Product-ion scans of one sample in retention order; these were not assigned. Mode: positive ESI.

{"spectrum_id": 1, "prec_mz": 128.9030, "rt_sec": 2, "mz": [112.036, 104.062], "h": [100, 82]}

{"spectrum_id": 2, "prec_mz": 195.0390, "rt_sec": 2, "mz": [138.066, 113.964, 72.938, 177.070, 110.070, 112.991, 155.974, 108.963, 94.964, 139.038, 177.054, 152.933, 155.090, 114.945, 137.049, 183.066, 138.967, 155.026, 93.976, 108.973, 113.936, 132.960], "h": [100, 31, 20, 18, 12, 12, 12, 11, 10, 10, 9, 9, 9, 8, 8, 6, 6, 6, 6, 6, 5, 5]}

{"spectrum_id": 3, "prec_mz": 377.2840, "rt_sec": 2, "mz": [335.166, 337.180, 336.171, 251.178, 333.145, 252.183, 338.197, 334.156, 338.180, 293.220, 250.169, 170.006, 237.062, 237.165, 253.092, 226.166, 157.103, 294.229, 270.233, 297.161, 283.238, 265.208], "h": [100, 41, 31, 27, 16, 14, 9, 9, 7, 7, 6, 6, 6, 6, 5, 5, 5, 5, 5, 4, 4, 4]}

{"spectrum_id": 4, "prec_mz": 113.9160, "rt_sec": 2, "mz": [61.014, 94.963], "h": [100, 83]}

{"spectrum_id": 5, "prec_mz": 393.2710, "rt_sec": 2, "mz": [311.165, 268.182, 309.149, 377.324, 312.173, 353.178, 378.327, 281.173, 308.142, 200.981, 313.173, 335.166, 213.129, 195.064, 311.120, 269.185, 269.127, 310.165, 336.210, 156.978, 313.989, 265.208], "h": [100, 32, 30, 22, 13, 12, 12, 10, 10, 10, 9, 8, 8, 8, 8, 7, 7, 6, 6, 6, 5, 4]}

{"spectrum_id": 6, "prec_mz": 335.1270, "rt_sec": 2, "mz": [276.972, 160.959, 253.853, 254.866, 253.093, 297.120, 226.874, 209.961, 255.857, 226.052, 119.087, 199.026, 232.841, 256.867, 210.915, 293.039, 294.978, 141.958, 165.982, 275.957, 215.828, 224.878], "h": [100, 93, 73, 68, 68, 59, 55, 53, 51, 42, 42, 39, 39, 38, 38, 37, 36, 36, 35, 35, 33, 33]}

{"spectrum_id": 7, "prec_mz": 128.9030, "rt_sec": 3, "mz": [112.040, 113.965], "h": [100, 80]}

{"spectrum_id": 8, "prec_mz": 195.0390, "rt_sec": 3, "mz": [138.066, 113.965, 72.937, 135.045, 181.019, 139.071, 138.963, 113.004, 114.947, 155.989, 113.942, 114.966, 106.997, 111.987, 179.072, 116.979, 183.019, 152.956, 113.975, 70.039, 154.966, 112.972], "h": [100, 27, 13, 9, 9, 9, 9, 8, 8, 8, 7, 7, 7, 6, 5, 5, 5, 5, 5, 5, 4, 4]}

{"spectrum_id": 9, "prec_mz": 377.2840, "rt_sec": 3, "mz": [335.166, 336.167, 251.182, 337.177, 333.149, 334.154, 293.224, 183.117, 338.185, 140.970, 153.075, 250.175, 333.166, 331.139, 252.181, 265.203, 319.178, 337.296, 225.049, 297.151, 253.194, 268.870], "h": [100, 42, 27, 25, 19, 12, 8, 8, 8, 8, 8, 6, 6, 6, 5, 5, 5, 5, 4, 4, 4, 4]}

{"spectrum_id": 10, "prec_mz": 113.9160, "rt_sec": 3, "mz": [70.992, 55.933], "h": [100, 37]}

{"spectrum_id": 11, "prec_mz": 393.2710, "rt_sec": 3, "mz": [311.167, 309.147, 268.183, 312.172, 377.326, 269.187, 378.328, 353.192, 353.177, 198.038, 319.181, 308.156, 307.135, 314.160, 262.028, 335.161, 281.196, 172.996, 173.099, 354.148, 284.116, 351.170], "h": [100, 28, 23, 22, 19, 17, 8, 7, 7, 7, 7, 6, 6, 6, 5, 5, 5, 5, 4, 4, 4, 4]}

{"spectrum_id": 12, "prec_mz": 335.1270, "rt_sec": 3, "mz": [256.860, 155.986, 209.963, 295.008, 255.109, 250.987, 253.092, 172.857, 199.028, 246.900, 275.949, 277.968, 230.890, 226.042, 332.148, 276.952, 252.962, 135.048, 293.271, 254.955, 257.063, 333.132], "h": [100, 84, 68, 64, 58, 57, 54, 52, 52, 52, 50, 48, 43, 42, 41, 40, 39, 39, 38, 38, 37, 37]}

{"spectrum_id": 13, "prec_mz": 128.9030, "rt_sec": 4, "mz": [112.038, 113.962, 127.054], "h": [100, 94, 61]}

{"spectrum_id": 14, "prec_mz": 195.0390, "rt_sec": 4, "mz": [113.964, 138.067, 139.070, 156.977, 181.021, 72.939, 155.972, 108.973, 179.073, 133.066, 109.989, 156.966, 177.052, 112.992, 109.007, 156.032, 107.968, 111.935, 114.953, 153.116, 168.112, 134.993], "h": [100, 65, 15, 14, 14, 13, 12, 8, 8, 8, 8, 7, 7, 7, 7, 6, 6, 6, 6, 6, 6, 6]}

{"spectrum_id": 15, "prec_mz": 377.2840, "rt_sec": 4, "mz": [335.167, 336.174, 337.179, 251.178, 252.182, 265.199, 334.162, 333.140, 319.181, 338.189, 333.156, 227.177, 225.166, 183.113, 297.148, 226.171, 251.075, 333.176, 331.132, 278.100, 197.138, 334.144], "h": [100, 32, 29, 20, 12, 8, 8, 8, 7, 6, 5, 5, 5, 4, 4, 4, 4, 4, 4, 4, 3, 3]}

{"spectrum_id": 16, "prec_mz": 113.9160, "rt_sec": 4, "mz": [96.078], "h": [100]}

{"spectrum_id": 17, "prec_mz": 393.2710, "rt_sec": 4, "mz": [311.168, 309.157, 312.172, 268.176, 268.190, 269.188, 307.135, 377.323, 310.162, 313.169, 135.117, 313.108, 336.168, 308.178, 348.165, 355.176, 109.102, 107.046, 286.803, 375.427, 241.104, 218.866], "h": [100, 20, 17, 16, 13, 8, 8, 7, 7, 6, 5, 5, 5, 4, 4, 4, 3, 3, 3, 3, 3, 3]}

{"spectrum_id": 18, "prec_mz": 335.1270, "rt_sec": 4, "mz": [294.980, 297.114, 253.860, 247.957, 238.062, 276.961, 246.164, 254.863, 249.019, 249.054, 172.855, 256.873, 251.029, 236.958, 255.070, 237.848, 196.994, 253.950, 295.098, 295.194, 226.049, 256.109], "h": [100, 69, 52, 50, 48, 47, 41, 38, 36, 34, 34, 33, 32, 30, 29, 28, 28, 27, 26, 26, 26, 25]}

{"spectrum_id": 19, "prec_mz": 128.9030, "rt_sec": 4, "mz": [112.040, 113.957, 127.056], "h": [100, 12, 9]}

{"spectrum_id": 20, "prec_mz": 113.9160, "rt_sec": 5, "mz": [114.086], "h": [100]}

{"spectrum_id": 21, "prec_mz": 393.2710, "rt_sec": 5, "mz": [311.165, 309.153, 268.180, 312.173, 377.325, 269.185, 253.090, 313.162, 378.329, 310.158, 353.178, 253.166, 270.194, 221.962, 353.097, 313.111, 316.796, 199.114, 200.987, 329.179, 139.990, 307.129], "h": [100, 26, 25, 22, 15, 10, 9, 7, 7, 7, 7, 6, 6, 5, 5, 5, 5, 5, 5, 4, 4, 4]}

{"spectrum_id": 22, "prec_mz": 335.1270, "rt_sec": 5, "mz": [275.956, 294.979, 254.866, 249.073, 232.837, 293.108, 206.940, 248.968, 253.850, 277.968, 212.839, 256.860, 149.132, 296.112, 252.945, 289.090, 276.960, 97.104, 295.132, 296.139, 258.097, 271.964], "h": [100, 84, 71, 70, 61, 57, 57, 54, 51, 51, 50, 49, 47, 46, 45, 45, 44, 43, 42, 39, 39, 38]}

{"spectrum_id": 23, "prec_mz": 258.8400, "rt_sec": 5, "mz": [173.969, 217.957, 174.000, 176.927, 194.939, 174.974, 133.872, 166.947, 179.974, 225.862, 243.117, 173.957, 163.996, 207.014, 132.944, 174.029, 219.931, 204.141, 217.988, 218.957, 221.052, 218.006], "h": [100, 72, 59, 52, 30, 26, 23, 20, 19, 17, 16, 16, 15, 15, 14, 14, 13, 13, 13, 12, 12, 12]}

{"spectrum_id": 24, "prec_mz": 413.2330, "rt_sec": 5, "mz": [171.003, 285.167, 377.018, 373.975, 301.339, 374.248, 151.995, 394.356, 323.115, 219.001, 127.992, 240.085, 325.135, 281.944, 301.148, 351.215, 231.217, 356.969, 69.069, 394.652, 248.097, 163.117], "h": [100, 91, 77, 70, 70, 68, 66, 64, 62, 57, 56, 56, 55, 55, 55, 54, 54, 53, 52, 49, 48, 46]}

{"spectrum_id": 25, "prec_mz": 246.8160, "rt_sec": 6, "mz": [208.010, 166.943, 149.128, 197.873, 144.918, 166.983, 239.898, 209.152, 72.941, 186.915, 232.075, 213.975, 238.893, 210.986, 206.907, 208.915, 160.988, 208.949, 137.134, 149.901, 188.910, 193.987], "h": [100, 83, 77, 73, 70, 68, 64, 61, 59, 59, 53, 53, 50, 49, 48, 47, 46, 45, 44, 44, 41, 38]}

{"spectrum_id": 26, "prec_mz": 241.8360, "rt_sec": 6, "mz": [159.024, 183.932, 93.072, 189.162, 157.879, 156.014, 182.046, 199.011, 161.133, 156.995, 152.106, 159.978, 175.076, 213.067, 159.961, 209.007, 202.944, 211.072, 126.974, 157.020, 199.870, 136.933], "h": [100, 70, 67, 61, 60, 52, 50, 50, 50, 46, 44, 43, 43, 43, 40, 39, 39, 37, 33, 33, 33, 33]}

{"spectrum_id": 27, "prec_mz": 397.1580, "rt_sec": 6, "mz": [173.041, 263.924, 351.052, 200.981, 325.269, 335.911, 380.282, 284.859, 357.966, 309.096, 186.964, 295.002, 294.985, 335.035, 329.011, 309.156, 339.850, 186.015, 318.088, 147.116, 222.112, 175.144], "h": [100, 94, 90, 82, 82, 81, 78, 72, 68, 60, 55, 54, 51, 50, 50, 48, 48, 44, 43, 42, 40, 40]}

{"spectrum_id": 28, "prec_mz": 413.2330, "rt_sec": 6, "mz": [396.266, 301.141, 168.025, 241.057, 370.130, 310.168, 372.179, 375.017, 306.898, 375.336, 395.369, 334.038, 397.298, 219.044, 276.774, 287.767, 398.115, 253.080, 136.078, 314.912, 327.186, 329.154], "h": [100, 90, 55, 53, 49, 47, 41, 40, 39, 39, 38, 37, 35, 35, 35, 35, 34, 34, 33, 33, 32, 31]}

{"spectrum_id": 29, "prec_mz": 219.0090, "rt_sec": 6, "mz": [201.047, 141.009, 95.973, 207.037, 139.962, 183.933, 177.163, 107.089, 178.970, 164.070, 203.050, 119.056, 204.020, 130.961, 77.039, 180.970, 107.048, 160.921, 176.965, 136.989, 159.119, 81.073], "h": [100, 49, 19, 16, 15, 15, 15, 14, 12, 10, 9, 8, 8, 8, 7, 7, 7, 7, 6, 6, 6, 6]}

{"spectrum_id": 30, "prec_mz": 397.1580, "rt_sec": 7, "mz": [309.151, 243.882, 268.902, 227.014, 324.982, 267.203, 345.960, 156.977, 341.181, 141.971, 284.914, 355.145, 354.155, 135.112, 240.197, 359.877, 337.152, 278.075, 246.983, 157.103, 261.065, 329.846], "h": [100, 66, 56, 55, 48, 46, 45, 44, 44, 43, 40, 40, 38, 37, 36, 36, 36, 34, 34, 33, 33, 33]}

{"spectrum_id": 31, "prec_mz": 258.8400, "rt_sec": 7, "mz": [173.965, 217.959, 219.950, 137.963, 177.927, 225.865, 138.965, 220.144, 110.972, 143.017, 207.052, 181.923, 147.973, 217.989, 203.050, 209.106, 145.972, 194.943, 174.008, 216.137, 243.083, 148.936], "h": [100, 84, 33, 32, 31, 30, 28, 26, 25, 23, 21, 18, 17, 17, 16, 16, 15, 15, 15, 15, 15, 14]}

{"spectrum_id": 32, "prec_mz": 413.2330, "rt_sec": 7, "mz": [301.139, 397.299, 310.970, 105.035, 396.272, 355.249, 368.233, 320.395, 343.001, 184.009, 331.162, 355.070, 353.223, 173.040, 251.029, 335.162, 293.085, 245.151, 113.058, 168.017, 338.815, 236.837], "h": [100, 78, 44, 43, 38, 37, 34, 33, 33, 33, 30, 30, 30, 30, 29, 28, 28, 27, 27, 26, 26, 25]}

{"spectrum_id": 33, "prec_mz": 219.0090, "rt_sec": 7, "mz": [201.045, 141.012, 95.975, 159.020, 179.095, 207.031, 192.891, 160.019, 131.001, 181.102, 163.080, 137.935, 133.990, 160.973, 123.964, 111.968, 166.971, 154.976, 202.047, 182.007, 150.084, 78.045], "h": [100, 52, 32, 27, 25, 24, 19, 15, 14, 14, 13, 13, 12, 12, 11, 11, 11, 11, 11, 10, 10, 10]}

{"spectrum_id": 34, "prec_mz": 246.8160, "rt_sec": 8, "mz": [166.979, 188.904, 184.987, 206.915, 192.989, 208.010, 229.096, 160.913, 166.947, 137.963, 189.161, 165.976, 231.191, 192.979, 147.058, 208.160, 229.108, 149.901, 160.992, 79.050, 205.018, 185.916], "h": [100, 96, 89, 84, 64, 49, 40, 40, 39, 37, 34, 33, 32, 31, 30, 30, 30, 30, 30, 29, 29, 29]}

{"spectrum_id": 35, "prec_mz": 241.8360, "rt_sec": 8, "mz": [183.933, 160.969, 95.088, 159.021, 184.921, 142.906, 179.032, 151.926, 202.924, 186.030, 161.131, 93.072, 205.089, 184.128, 157.874, 140.986, 155.986, 163.011, 135.116, 154.981, 170.990, 132.959], "h": [100, 90, 68, 62, 53, 52, 52, 49, 49, 47, 44, 43, 42, 42, 41, 36, 36, 36, 35, 33, 33, 33]}

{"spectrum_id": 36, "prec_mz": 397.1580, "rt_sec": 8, "mz": [378.331, 311.169, 337.166, 311.187, 298.074, 314.800, 154.075, 269.924, 312.882, 355.193, 381.280, 311.151, 274.800, 309.148, 337.061, 97.068, 252.797, 314.907, 275.000, 315.140, 293.962, 339.218], "h": [100, 84, 83, 61, 59, 58, 55, 53, 52, 51, 47, 44, 43, 43, 43, 42, 41, 40, 38, 38, 36, 35]}

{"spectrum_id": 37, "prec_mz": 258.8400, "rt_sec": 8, "mz": [173.968, 176.933, 132.940, 217.954, 173.995, 217.995, 219.948, 133.003, 220.052, 143.958, 174.968, 202.047, 218.957, 220.157, 84.935, 178.915, 225.871, 180.990, 154.915, 177.014, 132.991, 156.012], "h": [100, 53, 46, 37, 37, 35, 26, 22, 22, 21, 19, 18, 18, 17, 16, 16, 13, 13, 12, 12, 12, 12]}

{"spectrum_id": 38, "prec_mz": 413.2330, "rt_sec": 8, "mz": [362.947, 301.147, 335.175, 331.152, 172.859, 397.283, 396.275, 173.041, 370.062, 376.025, 256.899, 303.830, 110.073, 234.954, 393.070, 95.082, 397.310, 347.975, 265.011, 240.917, 338.950, 334.841], "h": [100, 69, 65, 50, 48, 45, 45, 43, 42, 36, 35, 33, 30, 30, 30, 30, 30, 30, 29, 29, 29, 28]}

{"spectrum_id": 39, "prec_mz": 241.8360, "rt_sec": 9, "mz": [183.930, 189.164, 158.926, 203.119, 161.130, 201.863, 142.906, 156.987, 184.867, 199.932, 205.017, 203.094, 202.002, 186.039, 200.059, 113.955, 200.155, 108.971, 139.996, 157.979, 107.087, 209.067], "h": [100, 99, 51, 46, 39, 39, 38, 36, 36, 36, 35, 32, 28, 28, 27, 26, 26, 22, 22, 22, 22, 22]}

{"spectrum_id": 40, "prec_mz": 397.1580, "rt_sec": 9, "mz": [200.983, 309.155, 184.022, 315.159, 323.130, 225.051, 244.974, 241.082, 201.023, 227.915, 379.312, 334.986, 309.167, 173.939, 261.790, 336.912, 183.982, 233.220, 355.118, 322.066, 208.994, 228.977], "h": [100, 87, 61, 59, 54, 48, 46, 45, 44, 42, 41, 40, 38, 38, 38, 37, 37, 36, 36, 36, 35, 35]}

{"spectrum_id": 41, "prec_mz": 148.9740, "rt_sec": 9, "mz": [130.011, 121.028, 86.021, 111.969, 89.941, 70.962, 120.051, 93.902, 94.036, 93.031, 70.956, 111.985, 92.953, 109.052, 65.040, 55.053, 88.980, 146.159, 107.052], "h": [100, 90, 28, 19, 17, 17, 13, 12, 11, 11, 10, 10, 9, 9, 9, 8, 8, 8, 7]}

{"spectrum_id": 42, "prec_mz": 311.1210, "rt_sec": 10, "mz": [271.265, 227.002, 213.869, 264.067, 184.981, 97.062, 271.070, 254.926, 273.008, 248.058, 229.023, 271.242, 271.861, 181.027, 139.993, 223.869, 229.905, 236.961, 232.893, 200.857, 270.930, 272.022], "h": [100, 54, 45, 42, 40, 38, 37, 30, 30, 29, 29, 27, 25, 25, 25, 24, 24, 23, 22, 22, 21, 21]}

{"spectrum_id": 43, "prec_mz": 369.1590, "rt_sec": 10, "mz": [355.069, 266.998, 355.082, 331.171, 327.087, 239.897, 297.751, 268.985, 326.964, 218.868, 332.169, 350.066, 217.888, 270.822, 226.876, 330.149, 227.026, 263.912, 263.979, 202.871, 332.153, 352.310], "h": [100, 72, 56, 48, 40, 31, 28, 25, 23, 23, 21, 19, 18, 18, 18, 18, 17, 17, 16, 16, 15, 15]}

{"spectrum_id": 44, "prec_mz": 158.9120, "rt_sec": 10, "mz": [120.976, 142.906, 145.085, 110.032, 121.064, 117.047, 141.956, 133.110, 133.060, 130.002, 78.934, 105.073, 91.058, 117.071, 61.945, 124.889, 103.057, 106.994, 130.972, 143.081, 133.095, 76.931], "h": [100, 82, 78, 43, 40, 35, 34, 30, 27, 26, 25, 25, 25, 24, 21, 15, 13, 13, 13, 13, 11, 11]}

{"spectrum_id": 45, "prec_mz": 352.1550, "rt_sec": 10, "mz": [155.985, 254.871, 177.023, 312.337, 141.974, 310.999, 295.839, 255.864, 267.092, 269.067, 266.993, 130.943, 164.870, 104.999, 310.158, 208.021, 217.856, 223.845, 319.196, 312.181, 335.166, 271.828], "h": [100, 52, 45, 32, 30, 30, 29, 29, 28, 27, 26, 25, 23, 22, 22, 21, 21, 21, 20, 20, 20, 20]}

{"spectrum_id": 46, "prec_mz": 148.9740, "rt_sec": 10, "mz": [121.027, 130.006, 93.036, 88.981, 132.049, 121.107, 133.021, 106.054, 111.975, 79.002, 123.076, 70.956, 122.035, 78.993], "h": [100, 67, 65, 49, 19, 18, 10, 9, 9, 9, 8, 6, 6, 5]}

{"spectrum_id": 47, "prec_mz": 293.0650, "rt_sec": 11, "mz": [255.065, 254.083, 251.076, 226.871, 253.093, 201.045, 165.873, 253.835, 210.881, 265.096, 214.872, 252.077, 255.078, 226.884, 214.905, 255.032, 215.864, 205.017, 217.867, 253.048, 91.058, 180.869], "h": [100, 95, 84, 78, 72, 57, 55, 48, 45, 43, 42, 40, 38, 37, 37, 36, 36, 35, 34, 34, 34, 32]}

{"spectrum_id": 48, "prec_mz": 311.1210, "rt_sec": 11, "mz": [273.003, 139.985, 271.258, 272.270, 226.993, 225.048, 136.059, 272.040, 269.944, 271.210, 293.216, 183.869, 217.887, 138.991, 208.045, 252.066, 181.034, 205.180, 270.037, 168.869, 230.892, 141.998], "h": [100, 87, 86, 73, 65, 47, 44, 44, 41, 38, 38, 38, 37, 36, 36, 35, 34, 33, 31, 31, 31, 30]}

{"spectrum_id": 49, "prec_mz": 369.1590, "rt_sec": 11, "mz": [355.072, 266.999, 328.148, 326.958, 331.174, 357.069, 103.038, 218.866, 215.811, 327.087, 275.198, 258.857, 283.891, 281.122, 341.019, 332.159, 314.850, 115.978, 309.077, 266.983, 272.821, 324.096], "h": [100, 67, 39, 37, 32, 29, 28, 28, 27, 26, 24, 22, 22, 22, 21, 20, 20, 19, 19, 19, 18, 18]}

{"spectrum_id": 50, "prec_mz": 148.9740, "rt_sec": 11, "mz": [121.029, 130.001, 65.039, 93.032, 111.971, 130.015, 78.998, 133.016, 129.983, 132.106, 77.034, 93.068, 94.062, 121.066, 88.984, 89.939, 102.012, 133.026, 60.986, 122.034, 111.985, 121.080], "h": [100, 32, 28, 24, 21, 17, 17, 15, 12, 11, 9, 9, 8, 7, 6, 5, 5, 4, 4, 4, 3, 3]}

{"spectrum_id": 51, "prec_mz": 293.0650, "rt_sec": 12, "mz": [255.070, 180.869, 254.084, 251.088, 226.877, 249.057, 253.083, 253.095, 249.036, 253.059, 220.919, 251.070, 253.030, 131.993, 201.048, 215.863, 253.844, 161.918, 173.151, 252.079, 126.980, 217.861], "h": [100, 54, 49, 31, 31, 29, 28, 27, 26, 26, 25, 25, 25, 24, 24, 24, 24, 24, 22, 22, 21, 20]}

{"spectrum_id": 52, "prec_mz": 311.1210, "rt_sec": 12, "mz": [271.266, 155.056, 165.875, 273.011, 225.984, 272.070, 141.966, 227.995, 271.247, 231.037, 286.106, 226.998, 220.921, 142.075, 270.038, 183.042, 151.023, 226.891, 154.865, 126.053, 230.878, 295.091], "h": [100, 89, 88, 55, 53, 48, 45, 44, 43, 41, 40, 40, 37, 35, 33, 31, 31, 31, 30, 29, 28, 28]}

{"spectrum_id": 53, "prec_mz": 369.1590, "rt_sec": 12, "mz": [355.071, 266.997, 216.830, 268.006, 283.092, 311.157, 269.922, 239.915, 332.151, 331.173, 328.094, 109.977, 327.957, 329.942, 281.112, 81.072, 328.292, 201.873, 216.882, 207.981, 290.896, 283.917], "h": [100, 53, 16, 15, 13, 12, 12, 12, 12, 11, 11, 10, 10, 10, 10, 9, 9, 9, 9, 9, 8, 8]}

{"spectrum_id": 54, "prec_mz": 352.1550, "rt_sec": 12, "mz": [310.151, 156.993, 256.846, 335.336, 221.036, 268.019, 337.271, 265.864, 261.069, 335.155, 165.857, 266.994, 270.110, 269.089, 295.098, 276.874, 197.066, 352.157, 153.072, 133.000, 269.170, 208.848], "h": [100, 93, 92, 71, 67, 67, 61, 60, 59, 58, 53, 53, 49, 47, 47, 47, 45, 45, 44, 44, 43, 43]}

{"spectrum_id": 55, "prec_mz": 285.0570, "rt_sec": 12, "mz": [201.865, 157.874, 225.873, 199.997, 173.864, 242.866, 146.154, 268.978, 138.052, 198.997, 184.883, 51.941, 207.030, 203.866, 138.881, 225.169, 205.905, 243.252, 244.031, 199.889, 248.106, 225.061], "h": [100, 36, 34, 34, 25, 25, 23, 23, 21, 21, 20, 20, 19, 19, 19, 19, 17, 16, 16, 16, 16, 15]}

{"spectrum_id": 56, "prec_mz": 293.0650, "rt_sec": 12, "mz": [180.869, 226.875, 252.076, 195.954, 251.059, 217.853, 159.121, 215.867, 152.991, 213.888, 253.967, 150.014, 165.034, 189.914, 198.885, 173.868, 234.915, 260.143, 164.985, 169.036, 253.083, 251.037], "h": [100, 78, 58, 57, 51, 51, 42, 41, 40, 37, 36, 35, 35, 31, 31, 29, 28, 27, 27, 25, 25, 24]}

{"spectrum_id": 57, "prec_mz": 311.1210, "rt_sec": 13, "mz": [269.083, 230.893, 271.264, 229.017, 271.251, 269.041, 273.004, 202.898, 229.858, 156.888, 219.885, 271.069, 226.998, 223.941, 181.022, 200.868, 209.065, 208.920, 167.013, 223.104, 251.043, 227.010], "h": [100, 94, 61, 60, 54, 51, 47, 45, 39, 38, 37, 35, 33, 33, 33, 32, 32, 30, 29, 29, 29, 28]}

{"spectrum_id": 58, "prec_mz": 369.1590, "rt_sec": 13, "mz": [355.069, 267.000, 327.079, 311.072, 330.159, 170.005, 239.908, 186.068, 326.153, 332.131, 283.068, 355.118, 331.157, 268.972, 283.913, 176.074, 246.223, 168.015, 326.919, 342.097, 122.937, 141.973], "h": [100, 50, 24, 15, 15, 15, 14, 12, 12, 12, 11, 11, 10, 10, 10, 10, 9, 8, 8, 8, 8, 7]}

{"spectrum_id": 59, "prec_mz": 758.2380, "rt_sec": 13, "mz": [341.016, 429.093, 281.050, 355.073, 282.056, 196.962, 229.286, 430.085, 326.963, 343.019, 197.073, 514.961, 147.067, 150.857, 490.118, 342.022, 281.990, 620.951, 236.073, 262.877, 656.607, 333.943], "h": [100, 75, 73, 71, 59, 42, 31, 29, 28, 27, 26, 25, 23, 23, 22, 22, 22, 21, 21, 21, 19, 18]}

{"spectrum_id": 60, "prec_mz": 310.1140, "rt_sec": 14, "mz": [230.893, 272.999, 271.258, 254.866, 184.905, 226.998, 186.894, 223.098, 254.078, 248.037, 84.963, 229.034, 230.881, 227.038, 141.961, 264.068, 198.037, 226.881, 260.769, 252.005, 186.907, 213.867], "h": [100, 82, 81, 73, 53, 50, 44, 40, 36, 34, 32, 31, 30, 29, 28, 28, 28, 28, 26, 25, 25, 25]}

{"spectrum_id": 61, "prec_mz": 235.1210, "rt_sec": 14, "mz": [193.931, 194.953, 145.016, 152.906, 195.932, 197.950, 193.985, 192.979, 155.972, 189.041, 100.993, 195.919, 195.906, 151.925, 179.105, 80.044, 143.994, 153.939, 217.156, 136.928, 155.091, 167.066], "h": [100, 79, 59, 58, 39, 33, 31, 30, 29, 29, 28, 27, 26, 25, 24, 23, 23, 23, 23, 23, 21, 21]}

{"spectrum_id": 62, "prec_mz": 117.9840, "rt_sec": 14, "mz": [60.988, 102.009], "h": [100, 8]}

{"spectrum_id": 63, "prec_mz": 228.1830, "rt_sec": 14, "mz": [201.047, 114.000, 170.013, 145.930, 209.014, 167.010, 167.021, 192.980, 102.954, 213.092, 144.924, 188.024, 190.029, 97.969, 159.031, 101.966, 128.954, 190.980, 84.959, 83.977, 132.974, 136.970], "h": [100, 57, 45, 42, 38, 37, 36, 33, 32, 30, 30, 28, 27, 26, 26, 26, 25, 25, 24, 24, 24, 24]}

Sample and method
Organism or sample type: Lecanicillium psalliotae
Instrument: Xevo TQ MS
Study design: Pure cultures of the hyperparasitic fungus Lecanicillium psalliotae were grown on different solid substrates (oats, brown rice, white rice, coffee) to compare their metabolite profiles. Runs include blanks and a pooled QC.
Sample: medium: coffee; strain: H35
Project: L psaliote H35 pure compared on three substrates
